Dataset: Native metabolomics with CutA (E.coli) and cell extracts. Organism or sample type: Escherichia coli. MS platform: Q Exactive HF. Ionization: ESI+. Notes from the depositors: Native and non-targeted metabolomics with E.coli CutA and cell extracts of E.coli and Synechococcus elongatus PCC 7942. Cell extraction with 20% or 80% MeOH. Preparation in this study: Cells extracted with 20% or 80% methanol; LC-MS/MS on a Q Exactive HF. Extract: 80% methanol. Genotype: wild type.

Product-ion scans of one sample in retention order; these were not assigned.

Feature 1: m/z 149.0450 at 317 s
S over 33%: 91.0579	149.0447	121.0286	73.0473	93.0368
M 8 to 33%: 75.0267	65.0392	121.0383

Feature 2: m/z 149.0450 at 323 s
S over 33%: 91.0580	149.0449	93.0373	121.0285	73.0472
M 8 to 33%: 75.0267	65.0391	121.0383

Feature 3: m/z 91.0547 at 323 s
S over 33%: 91.0545	88.0048	89.0024
M 8 to 33%: 57.9355	65.0392	59.9310
W up to 8%: 72.9376	84.9466

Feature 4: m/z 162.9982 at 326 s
S over 33%: 139.9822	116.9664
M 8 to 33%: 151.0181	80.9457	97.0080	98.9560	145.0070
W up to 8%: 121.0647	137.0393	133.0069	125.0023	135.0228	141.9462	57.0705

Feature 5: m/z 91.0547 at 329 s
S over 33%: 91.0545	88.0048	89.0024
M 8 to 33%: 65.0393	57.9355	59.9310
W up to 8%: 84.9459	72.9377	59.0721	89.0392

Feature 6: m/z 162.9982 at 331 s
S over 33%: 139.9821	116.9664
M 8 to 33%: 80.9457	151.0186	97.0081	145.0078
W up to 8%: 57.0705	135.0234	133.0075	135.0806	98.9564	137.0391	147.8939	120.1478	105.0334	121.0650

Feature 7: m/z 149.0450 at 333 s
S over 33%: 91.0580	93.0372	121.0292	149.0449	73.0476	75.0267
M 8 to 33%: 65.0393	111.0447	121.0386	104.1267	116.9664
W up to 8%: 63.8887

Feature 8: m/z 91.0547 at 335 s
S over 33%: 91.0545	88.0047	89.0025
M 8 to 33%: 65.0393	57.9356	59.9309
W up to 8%: 73.0475	55.0424

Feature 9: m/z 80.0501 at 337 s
S over 33%: 80.0500	53.0029
M 8 to 33%: 53.9979
W up to 8%: 64.0883

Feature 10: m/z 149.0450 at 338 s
S over 33%: 91.0579	149.0447	93.0376	121.0289
M 8 to 33%: 73.0473	75.0270	65.0393	61.0203	121.0378
W up to 8%: 124.9534

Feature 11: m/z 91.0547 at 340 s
S over 33%: 91.0545	88.0048	89.0024
M 8 to 33%: 65.0394	57.9354
W up to 8%: 59.9308	72.9376	84.9459

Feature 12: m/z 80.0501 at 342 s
S over 33%: 80.0501	53.0029
M 8 to 33%: 53.9981
W up to 8%: 50.3565

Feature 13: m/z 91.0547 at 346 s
S over 33%: 91.0544	88.0048	89.0023
M 8 to 33%: 65.0391	57.9356	59.9309

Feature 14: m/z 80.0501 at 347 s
S over 33%: 80.0500	53.0029
M 8 to 33%: 53.9983
W up to 8%: 54.9283

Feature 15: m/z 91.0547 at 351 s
S over 33%: 91.0545	88.0048	89.0024
M 8 to 33%: 65.0394	57.9354
W up to 8%: 59.9310	72.9377

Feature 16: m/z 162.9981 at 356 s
S over 33%: 139.9821	116.9664
M 8 to 33%: 80.9455	151.0176	97.0081	145.0074
W up to 8%: 121.0648	133.0075	98.9561	125.0032	107.0848	123.0232	97.8879	66.0220	110.0010	50.0201

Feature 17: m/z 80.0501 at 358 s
S over 33%: 80.0501	53.0029
M 8 to 33%: 53.9981
W up to 8%: 53.0395

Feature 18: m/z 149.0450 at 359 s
S over 33%: 91.0579	93.0374	149.0446	121.0285	73.0473
M 8 to 33%: 75.0266	65.0392	94.0114

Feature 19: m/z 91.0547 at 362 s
S over 33%: 91.0545	88.0047	89.0024
M 8 to 33%: 57.9355	65.0393	59.9310
W up to 8%: 76.9959	84.9993	73.0475

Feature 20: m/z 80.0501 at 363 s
S over 33%: 80.0500	53.0029
M 8 to 33%: 53.9981
W up to 8%: 52.0188

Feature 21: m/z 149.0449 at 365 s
S over 33%: 91.0580	93.0373	121.0284	149.0448	73.0476
M 8 to 33%: 75.0266	65.0391	121.0385	115.9701
W up to 8%: 104.0284

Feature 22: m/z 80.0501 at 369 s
S over 33%: 80.0500	53.0029
M 8 to 33%: 53.9981
W up to 8%: 77.7866

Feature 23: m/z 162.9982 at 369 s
S over 33%: 139.9821	116.9664
M 8 to 33%: 80.9455	151.0181	97.0081	145.0074
W up to 8%: 98.9560	137.0386	121.0651	57.0707	135.0232	106.1267	105.0698	133.0073	105.9081	76.9007

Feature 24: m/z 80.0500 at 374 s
S over 33%: 80.0500	53.0029
M 8 to 33%: 53.9981
W up to 8%: 61.6044

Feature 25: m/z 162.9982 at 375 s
S over 33%: 139.9821	116.9664
M 8 to 33%: 80.9455	151.0182	97.0079	145.0073	133.0076
W up to 8%: 137.0376	121.0645	98.9557	90.9491

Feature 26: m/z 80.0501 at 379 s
S over 33%: 80.0500	53.0029
M 8 to 33%: 53.9980
W up to 8%: 74.7591	61.1880

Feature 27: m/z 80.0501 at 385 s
S over 33%: 80.0500	53.0029
M 8 to 33%: 53.9982
W up to 8%: 60.9312

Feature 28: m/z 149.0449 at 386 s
S over 33%: 91.0578	93.0373	121.0286	149.0447	73.0473
M 8 to 33%: 75.0267	65.0393	121.0383	80.9185
W up to 8%: 102.8553

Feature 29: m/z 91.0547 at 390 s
S over 33%: 91.0545	88.0048	89.0025
M 8 to 33%: 57.9356	65.0393	59.9308
W up to 8%: 76.9956

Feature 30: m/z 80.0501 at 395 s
S over 33%: 80.0500	53.0029
M 8 to 33%: 53.9982
W up to 8%: 50.6844

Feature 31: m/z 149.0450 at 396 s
S over 33%: 91.0580	121.0291	149.0445	93.0375	73.0476
M 8 to 33%: 75.0267	65.0390	121.0374	90.0761	70.0205

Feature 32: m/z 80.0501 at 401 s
S over 33%: 80.0500	53.0029
M 8 to 33%: 53.9981
W up to 8%: 52.0187

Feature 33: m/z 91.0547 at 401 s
S over 33%: 91.0546	88.0048	89.0023
M 8 to 33%: 57.9354	65.0393	59.9306
W up to 8%: 74.9383

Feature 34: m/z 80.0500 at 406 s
S over 33%: 80.0500	53.0029
M 8 to 33%: 53.9981
W up to 8%: 57.0344

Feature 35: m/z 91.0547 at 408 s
S over 33%: 91.0545	89.0024	88.0047
M 8 to 33%: 57.9355	65.0392	59.9310
W up to 8%: 84.9459	76.9957

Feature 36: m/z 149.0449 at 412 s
S over 33%: 91.0579	121.0286	73.0475	93.0373	149.0443
M 8 to 33%: 75.0268	65.0392	121.0374

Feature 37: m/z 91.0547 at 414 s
S over 33%: 91.0544	88.0047	89.0022
M 8 to 33%: 65.0393	57.9354
W up to 8%: 59.9311	84.9461

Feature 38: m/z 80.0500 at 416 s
S over 33%: 80.0500	53.0029
M 8 to 33%: 53.9981
W up to 8%: 72.7937	74.5545	58.5314	77.8441	52.2394

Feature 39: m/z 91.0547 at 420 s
S over 33%: 91.0545	88.0047	89.0024
M 8 to 33%: 57.9353	65.0393	59.9310
W up to 8%: 75.9360	86.9419	72.9379

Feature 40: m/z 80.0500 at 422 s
S over 33%: 80.0500	53.0029
M 8 to 33%: 53.9980
W up to 8%: 50.9476

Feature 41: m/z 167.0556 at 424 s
S over 33%: 167.0548	107.0855	69.0705	129.0222	104.9229

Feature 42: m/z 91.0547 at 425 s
S over 33%: 91.0545	88.0047	89.0022
M 8 to 33%: 57.9355	65.0391	59.9308
W up to 8%: 76.9952	55.0420	78.9823	75.9363

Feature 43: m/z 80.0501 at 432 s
S over 33%: 80.0500	53.0029
M 8 to 33%: 53.9981
W up to 8%: 52.8812	65.5704	60.5742	68.1937	71.3177	67.4544	53.3198

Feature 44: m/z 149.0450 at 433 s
S over 33%: 91.0579	149.0448	73.0473	93.0374	121.0290
M 8 to 33%: 65.0392	75.0268	121.0387
W up to 8%: 110.8822	139.1158

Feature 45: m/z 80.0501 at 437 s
S over 33%: 80.0501	53.0029
M 8 to 33%: 53.9981
W up to 8%: 62.3542	73.8486	61.2133

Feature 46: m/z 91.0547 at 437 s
S over 33%: 91.0546	88.0047	89.0025
M 8 to 33%: 65.0393	57.9354	59.9310
W up to 8%: 78.9996	84.9461	76.9956	74.9380	86.0217	55.0096

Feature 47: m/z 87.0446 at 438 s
S over 33%: 69.0705	87.0446	56.9655
M 8 to 33%: 59.0499	55.0550
W up to 8%: 53.0029	84.0155

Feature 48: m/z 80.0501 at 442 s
S over 33%: 80.0500	53.0029
M 8 to 33%: 53.9981
W up to 8%: 50.9313	63.9733

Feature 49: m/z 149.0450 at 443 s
S over 33%: 91.0579	149.0447	121.0289	73.0475	93.0375
M 8 to 33%: 75.0268	65.0392	121.0374

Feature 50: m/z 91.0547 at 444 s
S over 33%: 91.0545	88.0048	89.0023
M 8 to 33%: 57.9354	65.0394	59.9308
W up to 8%: 84.9461	84.9166	62.9947	61.0871

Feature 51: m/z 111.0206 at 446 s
S over 33%: 70.0658	88.0048	97.0102
M 8 to 33%: 69.0705	55.0550
W up to 8%: 105.1040	83.0865

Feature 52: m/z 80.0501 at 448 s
S over 33%: 80.0501	53.0029
M 8 to 33%: 53.9982
W up to 8%: 53.0396

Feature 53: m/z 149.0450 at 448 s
S over 33%: 91.0580	149.0448	93.0371	73.0474	121.0289
M 8 to 33%: 75.0267	65.0391	121.0380	74.0927
W up to 8%: 78.8859

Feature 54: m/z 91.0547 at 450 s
S over 33%: 91.0545	88.0048	89.0024
M 8 to 33%: 57.9354	65.0390	59.9309
W up to 8%: 74.9384	75.9362

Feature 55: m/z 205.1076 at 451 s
S over 33%: 171.0139
M 8 to 33%: 155.0191	197.0660	153.0035
W up to 8%: 116.0066

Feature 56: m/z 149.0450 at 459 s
S over 33%: 91.0579	121.0291	93.0374	149.0443	73.0475
M 8 to 33%: 75.0268	65.0391	121.0387	111.0448

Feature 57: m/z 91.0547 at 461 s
S over 33%: 91.0545	88.0047	89.0024
M 8 to 33%: 57.9355	65.0393	59.9309
W up to 8%: 86.9418

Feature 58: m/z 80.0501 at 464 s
S over 33%: 80.0500	53.0029
M 8 to 33%: 53.9981
W up to 8%: 77.9976	71.0557

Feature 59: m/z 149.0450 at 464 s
S over 33%: 91.0580	121.0285	93.0371	149.0448	73.0474
M 8 to 33%: 75.0266	65.0392	111.0447

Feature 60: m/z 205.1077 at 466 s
S over 33%: 171.0139
M 8 to 33%: 155.0190	197.0658	153.0033
W up to 8%: 181.0715

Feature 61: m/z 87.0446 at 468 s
S over 33%: 69.0705	87.0446	56.9655
M 8 to 33%: 59.0498	55.0549
W up to 8%: 53.0028	84.0156	69.0343	67.0549	85.0073

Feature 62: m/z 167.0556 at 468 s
S over 33%: 167.0554	79.0545	139.1224
M 8 to 33%: 69.0707	58.0838

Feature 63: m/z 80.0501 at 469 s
S over 33%: 80.0500	53.0029
M 8 to 33%: 53.9982
W up to 8%: 58.0125

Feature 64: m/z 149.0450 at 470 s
S over 33%: 91.0581	121.0286	93.0374	149.0450	73.0473
M 8 to 33%: 75.0268	65.0392	121.0387
W up to 8%: 61.9845

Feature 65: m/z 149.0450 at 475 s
S over 33%: 91.0580	121.0285	93.0373	149.0445	73.0476
M 8 to 33%: 75.0268	65.0393	121.0386	121.0651

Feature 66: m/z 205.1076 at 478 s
S over 33%: 171.0140
M 8 to 33%: 155.0190	197.0662	153.0039
W up to 8%: 194.0292

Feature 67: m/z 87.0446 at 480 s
S over 33%: 69.0705	87.0446	56.9655
M 8 to 33%: 59.0498	55.0549
W up to 8%: 84.0158	53.0029	85.0075	59.9309	85.0653	64.9504

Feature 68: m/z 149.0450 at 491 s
S over 33%: 91.0578	121.0287	93.0373	149.0444	73.0475
M 8 to 33%: 65.0391	75.0265	121.0375	65.8897	52.0675

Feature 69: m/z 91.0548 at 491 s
S over 33%: 91.0547	88.0048	89.0025
M 8 to 33%: 57.9355	65.0392	59.9310
W up to 8%: 55.0424	84.9463

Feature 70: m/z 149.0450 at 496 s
S over 33%: 91.0579	93.0373	149.0445	121.0284	73.0474
M 8 to 33%: 65.0393	75.0267	121.0386	86.0224

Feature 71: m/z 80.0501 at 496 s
S over 33%: 80.0500	53.0029
M 8 to 33%: 53.9982
W up to 8%: 54.8108

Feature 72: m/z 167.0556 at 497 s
S over 33%: 167.0559	139.1232	81.0705	55.0224	89.8638

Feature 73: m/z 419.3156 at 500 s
S over 33%: 71.0862	149.0235	57.0706	85.1018
W up to 8%: 314.8500	141.8792	234.7447	122.8821	76.8956	71.8908

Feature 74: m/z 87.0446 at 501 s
S over 33%: 69.0705	87.0446	56.9655
M 8 to 33%: 59.0499	55.0549
W up to 8%: 53.0029	84.0155	75.0104	75.0151	67.0551	59.0707
